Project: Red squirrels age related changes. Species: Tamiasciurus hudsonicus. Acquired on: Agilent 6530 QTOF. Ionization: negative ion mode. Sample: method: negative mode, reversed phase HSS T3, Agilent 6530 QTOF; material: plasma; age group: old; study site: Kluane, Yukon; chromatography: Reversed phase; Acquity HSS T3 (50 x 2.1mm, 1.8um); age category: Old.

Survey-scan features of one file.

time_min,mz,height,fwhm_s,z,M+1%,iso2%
21.84,373.216,5.9e3,3,-,-,-
21.84,416.144,5.1e3,4,-,-,-
21.84,421.328,4.5e3,2,-,-,-
21.84,550.315,4.4e3,4,-,-,-
21.84,586.316,4.1e3,4,-,-,-
21.84,335.146,3.7e3,4,-,-,-
21.84,489.353,3.6e3,3,1,41,-
21.84,661.445,2.9e3,3,-,-,-
21.84,320.068,2.7e3,3,-,-,-
21.84,375.217,2.4e3,3,-,-,-
21.84,253.217,2.4e3,4,-,-,-
21.84,418.150,2.3e3,4,-,-,-
21.84,328.099,2.1e3,6,-,-,-
21.84,422.113,2.1e3,3,-,-,-
21.84,380.168,1.2e4,4,1,35,-
21.84,836.546,1.1e4,3,1,45,22
21.84,267.158,1.0e4,5,1,16,-
21.84,895.558,6.2e3,4,1,60,22
21.84,433.219,5.6e3,3,1,29,-
21.84,519.402,5.6e3,3,-,-,-
21.84,908.603,4.6e3,4,1,62,-
21.84,399.347,3.9e3,3,1,34,-
21.84,891.478,2.7e3,4,1,62,-
21.84,685.457,2.7e3,4,-,-,-
21.84,418.144,2.1e3,4,-,-,-
21.84,257.130,1.8e3,3,-,-,-
21.84,876.539,1.7e3,3,-,-,-
21.85,854.557,1.2e4,3,1,51,17
21.85,397.175,1.1e4,5,1,31,24
21.85,677.428,7.0e3,4,-,-,-
21.85,882.547,6.6e3,4,1,48,18
21.85,681.441,3.3e3,4,1,49,26
21.85,648.399,3.0e3,3,-,-,-
21.85,615.458,2.6e3,5,1,47,-
21.85,599.343,2.4e3,4,-,-,-
21.86,359.114,1.3e4,4,1,27,-
21.86,634.246,9.9e3,5,1,40,16
21.86,429.194,5.4e3,3,1,25,-
21.86,812.544,4.7e3,4,1,59,-
21.86,284.223,3.1e3,3,-,-,-
21.86,501.276,2.2e3,4,-,-,-
21.86,851.586,1.9e3,3,-,-,-
21.87,502.294,8.8e3,4,-,-,-
21.87,648.262,8.7e3,4,1,40,16
21.87,698.292,3.5e3,5,1,45,-
21.87,947.627,1.8e3,4,-,-,-
21.88,526.315,9.4e3,4,1,29,-
21.88,243.196,5.0e3,4,-,-,-
21.88,946.609,2.6e3,2,-,-,-
21.88,622.276,2.1e3,5,-,-,-
21.89,620.278,4.8e3,6,-,-,-
21.89,692.271,1.8e3,4,-,-,-
21.89,621.289,1.7e3,4,-,-,-
21.89,449.151,1.3e4,3,1,30,-
21.89,663.315,1.8e3,4,-,-,-
21.90,542.251,5.3e3,3,-,-,-
21.90,411.070,4.3e3,3,-,-,-
21.90,709.156,3.2e3,3,-,-,-
21.90,574.188,2.6e3,4,-,-,-
21.90,483.310,2.3e3,7,-,-,-
21.90,949.536,2.1e3,2,-,-,-
21.90,532.223,2.0e3,4,-,-,-
21.91,445.188,9.4e3,4,1,21,-
21.91,894.517,8.2e3,3,1,89,45
21.91,461.326,5.8e3,3,1,33,-
21.91,477.128,5.1e3,4,1,50,21
21.91,237.186,4.1e3,3,1,15,-
21.91,967.579,2.7e3,3,1,65,-
21.91,610.251,2.5e3,6,1,45,-
21.91,409.288,2.4e3,4,-,-,-
21.91,852.470,2.1e3,3,-,-,-
21.92,413.179,1.1e4,3,-,-,-
21.92,435.160,4.5e3,3,1,24,41
21.92,415.176,4.0e3,3,-,-,-
21.92,755.408,3.9e3,3,-,-,-
21.92,870.518,3.7e3,3,1,48,-
21.92,619.291,2.3e3,10,-,-,-
21.93,582.264,6.7e3,3,1,40,41
21.93,866.555,6.3e3,4,1,51,18
21.93,369.215,5.3e3,5,1,28,-
21.93,546.286,4.9e3,3,1,42,-
21.93,790.559,3.7e3,5,1,50,22
21.93,678.429,3.4e3,3,1,26,-
21.93,727.446,2.4e3,3,-,-,-
21.93,678.236,2.3e3,4,1,59,-
21.94,528.287,1.2e4,5,1,31,38
21.94,305.249,1.2e4,4,1,26,-
21.94,371.221,1.1e4,3,1,23,8
21.94,842.554,7.2e3,3,1,49,22
21.94,271.227,6.3e3,3,-,-,-
21.94,155.107,6.1e3,3,-,-,-
21.94,285.243,6.1e3,4,1,20,-
21.94,385.216,5.1e3,3,1,29,59
21.94,606.303,4.2e3,5,1,33,-
21.94,407.199,2.5e3,3,-,-,-
21.94,624.263,1.8e3,5,-,-,-
21.94,309.176,3.1e3,5,-,-,-
21.94,439.207,2.1e3,4,-,-,-
21.94,405.263,1.8e3,4,-,-,-
21.95,132.942,1.7e3,5,-,-,-
21.96,465.295,5.3e3,4,-,-,-
21.96,467.308,5.1e3,4,1,37,-
21.96,347.223,4.3e3,4,1,25,-
21.96,497.295,3.2e3,4,-,-,-
21.96,479.332,2.9e3,4,-,-,-
21.96,727.546,1.8e3,4,-,-,-
21.97,363.216,7.2e3,3,1,28,-
21.97,331.204,6.9e3,3,1,25,-
21.97,269.212,5.3e3,3,-,-,-
21.97,395.154,4.4e3,3,-,-,-
21.97,424.156,2.6e3,4,-,-,-
21.97,425.178,2.4e3,4,-,-,-
21.97,725.533,2.1e3,3,-,-,-
21.97,136.891,1.7e3,13,-,-,-
21.98,451.304,4.0e3,5,-,-,-
21.98,455.275,2.7e3,6,1,29,-
21.99,321.243,7.1e3,4,1,25,-
21.99,814.560,5.4e3,3,-,-,-
21.99,816.570,5.7e3,3,-,-,-
21.99,837.466,5.3e3,4,1,50,-
21.99,449.292,4.9e3,4,-,-,-
21.99,952.626,3.3e3,3,1,57,-
21.99,954.637,2.1e3,3,1,47,-
21.99,690.278,2.0e3,4,-,-,-
21.99,425.291,1.8e3,5,-,-,-
22.00,249.150,1.0e4,3,1,19,-
22.00,650.276,9.5e3,4,1,40,-
22.00,636.261,8.9e3,4,1,46,-
22.00,619.420,8.8e3,4,1,46,-
22.00,622.291,6.5e3,4,1,34,46
22.00,395.279,5.9e3,4,-,-,-
22.00,700.307,5.5e3,4,1,39,-
22.00,694.287,2.6e3,4,1,49,-
22.00,179.056,2.4e3,10,-,-,-
22.00,768.290,1.7e3,2,-,-,-
22.01,504.310,6.9e3,4,1,30,-
22.01,570.364,6.1e3,3,1,41,-
22.01,868.571,3.3e3,4,1,59,22
22.02,880.568,2.3e3,4,1,75,-
22.03,383.226,1.1e4,3,-,-,-
22.03,995.609,9.8e3,3,1,56,25
22.03,317.216,2.9e3,3,1,24,-
22.03,369.227,2.6e3,3,-,-,-
22.03,257.211,2.4e3,5,-,-,-
22.03,856.571,2.3e3,3,-,-,-
22.03,119.908,2.0e3,9,-,-,-
22.04,544.267,5.3e3,4,1,29,-
22.04,594.304,5.2e3,4,1,40,15
22.04,674.276,3.8e3,4,1,41,-
22.04,173.926,3.8e3,4,-,-,-
22.04,660.260,3.7e3,4,1,39,-
22.04,957.595,3.7e3,3,1,39,22
22.04,325.234,3.2e3,5,-,-,-
22.04,314.120,2.6e3,3,-,-,-
22.04,576.205,2.1e3,3,-,-,-
22.04,144.923,1.2e4,12,1,16,-
22.04,380.257,1.1e4,4,-,-,-
22.04,656.319,1.0e4,4,1,39,10
22.04,381.261,5.1e3,6,1,23,-
22.04,685.393,3.4e3,3,-,-,-
22.04,129.936,2.7e3,6,-,-,-
22.04,724.303,2.5e3,3,1,38,-
22.04,646.290,2.4e3,4,-,-,-
22.04,163.897,2.1e3,8,-,-,-
22.04,598.249,1.8e3,4,-,-,-
22.05,101.935,3.5e3,15,-,-,-
22.05,452.332,3.4e3,3,-,-,-
22.05,981.596,2.1e3,3,1,52,-
22.05,438.265,2.1e3,4,-,-,-
22.05,397.273,1.8e3,2,-,-,-
22.05,215.032,1.7e3,6,-,-,-
22.06,460.364,9.4e3,3,1,30,-
22.06,361.238,9.2e3,6,1,25,-
22.06,450.335,8.0e3,3,-,-,-
22.06,568.269,4.3e3,2,-,-,-
22.06,359.223,4.0e3,4,-,-,-
22.06,583.322,3.6e3,2,-,-,-
22.06,602.307,2.9e3,4,1,42,51
22.06,498.321,2.8e3,4,1,53,-
22.06,451.328,2.8e3,2,-,-,-
22.06,584.279,2.4e3,5,-,-,-
22.07,134.893,3.8e3,13,1,16,-
22.07,546.288,2.6e3,3,-,-,-
22.07,449.303,2.2e3,4,-,-,-
22.07,600.206,2.0e3,2,-,-,-
22.07,558.241,1.7e3,3,-,-,-
22.08,407.285,6.1e3,4,-,-,-
22.08,174.955,3.9e3,6,-,-,-
22.08,552.327,3.9e3,3,1,50,-
22.08,582.263,3.6e3,2,-,-,-
22.08,678.238,2.6e3,3,1,45,-
22.08,128.950,2.1e3,15,-,-,-
22.09,469.318,1.1e4,3,1,29,-
22.09,131.945,5.5e3,14,-,-,-
22.09,465.311,2.5e3,4,-,-,-
22.09,323.176,2.3e3,4,-,-,-
22.09,396.164,1.9e3,3,-,-,-
22.09,271.227,4.5e3,4,-,-,-
22.09,279.164,3.7e3,6,-,-,-
22.09,333.220,2.8e3,3,-,-,-
